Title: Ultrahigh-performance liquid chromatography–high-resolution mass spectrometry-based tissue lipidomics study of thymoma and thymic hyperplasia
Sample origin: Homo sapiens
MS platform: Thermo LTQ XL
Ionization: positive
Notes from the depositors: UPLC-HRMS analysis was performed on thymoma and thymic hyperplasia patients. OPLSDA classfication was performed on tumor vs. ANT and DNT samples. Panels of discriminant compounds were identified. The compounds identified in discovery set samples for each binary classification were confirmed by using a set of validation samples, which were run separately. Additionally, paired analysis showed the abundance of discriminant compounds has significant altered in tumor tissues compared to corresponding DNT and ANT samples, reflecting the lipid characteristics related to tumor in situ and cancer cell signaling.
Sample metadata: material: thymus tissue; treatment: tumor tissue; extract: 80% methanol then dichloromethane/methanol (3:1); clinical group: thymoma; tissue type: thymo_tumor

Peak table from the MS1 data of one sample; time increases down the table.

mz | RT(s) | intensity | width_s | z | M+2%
736.531 | 418 | 1.1e4 | 5 | - | -
930.606 | 419 | 8.6e4 | 27 | 1 | 22
820.610 | 419 | 5.4e4 | 15 | - | -
904.655 | 419 | 1.6e4 | 11 | - | -
758.327 | 419 | 1.2e4 | 6 | - | -
691.547 | 420 | 3.1e4 | 18 | - | -
524.503 | 420 | 2.1e4 | 23 | 1 | -
627.492 | 420 | 1.8e4 | 18 | - | -
904.671 | 420 | 1.6e4 | 11 | - | -
908.601 | 420 | 1.4e4 | 23 | - | -
691.511 | 420 | 1.3e4 | 21 | - | -
625.486 | 420 | 1.3e4 | 9 | - | -
274.275 | 420 | 1.1e4 | 10 | - | -
834.627 | 420 | 1.4e4 | 10 | - | -
198.259 | 421 | 5.7e4 | 7 | - | -
744.555 | 421 | 2.0e4 | 14 | 1 | -
758.383 | 421 | 1.5e4 | 6 | 2 | -
627.501 | 421 | 1.4e4 | 16 | - | -
758.519 | 422 | 4.3e4 | 11 | 1 | -
766.507 | 422 | 2.8e4 | 18 | - | -
808.628 | 422 | 2.8e4 | 6 | 1 | -
599.477 | 422 | 1.6e4 | 18 | - | -
732.592 | 422 | 1.5e4 | 7 | - | -
766.517 | 423 | 4.1e4 | 8 | - | -
888.565 | 423 | 3.7e4 | 14 | - | -
752.543 | 423 | 1.2e4 | 11 | - | -
748.556 | 424 | 2.5e4 | 17 | - | -
766.628 | 424 | 2.5e4 | 21 | 1 | -
760.554 | 424 | 1.4e4 | 8 | - | -
174.160 | 424 | 1.1e4 | 10 | - | -
792.608 | 425 | 4.3e4 | 12 | - | -
784.464 | 425 | 3.6e4 | 11 | - | -
784.350 | 425 | 2.0e4 | 7 | - | -
788.552 | 425 | 1.4e4 | 5 | - | -
784.676 | 426 | 4.9e4 | 21 | 1 | -
784.732 | 426 | 2.8e4 | 24 | - | -
784.812 | 426 | 1.8e4 | 15 | - | -
770.569 | 426 | 1.6e4 | 25 | - | -
769.584 | 427 | 1.0e5 | 16 | - | -
784.427 | 427 | 2.9e4 | 11 | 3 | -
784.413 | 427 | 2.6e4 | 11 | 2 | -
785.546 | 427 | 7.4e4 | 9 | - | -
784.508 | 427 | 5.4e4 | 22 | 1 | -
784.701 | 427 | 4.1e4 | 11 | 1 | -
785.534 | 427 | 3.8e4 | 30 | - | -
784.452 | 427 | 3.4e4 | 23 | - | -
748.506 | 427 | 1.9e4 | 7 | - | -
784.342 | 427 | 1.6e4 | 5 | 2 | -
784.277 | 427 | 1.6e4 | 17 | - | -
784.261 | 427 | 1.5e4 | 8 | 2 | -
787.458 | 427 | 1.1e4 | 7 | - | -
190.822 | 427 | 1.1e4 | 21 | - | -
196.400 | 428 | 2.5e4 | 25 | - | -
785.491 | 428 | 2.4e4 | 11 | - | -
198.260 | 429 | 6.0e4 | 4 | - | -
196.149 | 429 | 5.1e4 | 45 | - | -
784.363 | 429 | 1.7e4 | 18 | 2 | -
785.714 | 429 | 1.7e4 | 8 | - | -
196.274 | 429 | 1.1e4 | 15 | - | -
785.515 | 430 | 3.9e4 | 29 | - | -
114.066 | 430 | 2.2e4 | 8 | - | -
863.624 | 430 | 1.6e4 | 26 | - | -
191.646 | 430 | 1.3e4 | 23 | - | -
189.102 | 430 | 1.3e4 | 34 | - | -
905.632 | 430 | 1.2e4 | 5 | - | -
785.555 | 431 | 8.8e4 | 23 | 1 | -
784.516 | 431 | 7.6e4 | 20 | 1 | -
784.470 | 431 | 4.4e4 | 20 | - | -
784.693 | 431 | 4.1e4 | 12 | 1 | -
784.833 | 431 | 1.5e4 | 11 | - | -
785.737 | 431 | 1.4e4 | 18 | - | -
822.541 | 431 | 1.4e4 | 10 | - | -
811.557 | 431 | 1.4e4 | 5 | - | -
787.143 | 431 | 1.3e4 | 21 | - | -
200.125 | 432 | 4.2e4 | 16 | - | -
793.612 | 432 | 4.2e4 | 16 | - | -
759.615 | 432 | 2.8e4 | 5 | - | -
767.615 | 432 | 2.8e4 | 18 | - | -
782.612 | 432 | 1.7e4 | 5 | - | -
766.642 | 433 | 2.0e4 | 13 | - | -
283.839 | 433 | 1.1e4 | 15 | - | -
785.620 | 434 | 9.8e4 | 22 | - | -
784.524 | 434 | 8.5e4 | 19 | 1 | 18
810.564 | 434 | 6.0e4 | 9 | 1 | 51
785.638 | 434 | 4.8e4 | 17 | - | -
784.747 | 434 | 3.0e4 | 17 | 1 | -
719.597 | 434 | 2.9e4 | 18 | - | -
766.646 | 434 | 2.2e4 | 16 | - | -
748.500 | 434 | 2.1e4 | 12 | - | -
785.722 | 434 | 1.8e4 | 11 | - | -
789.598 | 434 | 1.1e4 | 5 | - | -
784.652 | 434 | 8.2e4 | 19 | 1 | -
198.263 | 434 | 5.5e4 | 6 | - | -
810.540 | 434 | 2.8e4 | 16 | - | -
784.397 | 434 | 2.7e4 | 6 | - | -
784.840 | 434 | 1.6e4 | 15 | - | -
200.122 | 435 | 4.4e4 | 5 | - | -
751.538 | 435 | 3.8e4 | 18 | - | -
784.383 | 435 | 2.6e4 | 15 | 3 | -
202.653 | 435 | 1.9e4 | 52 | - | -
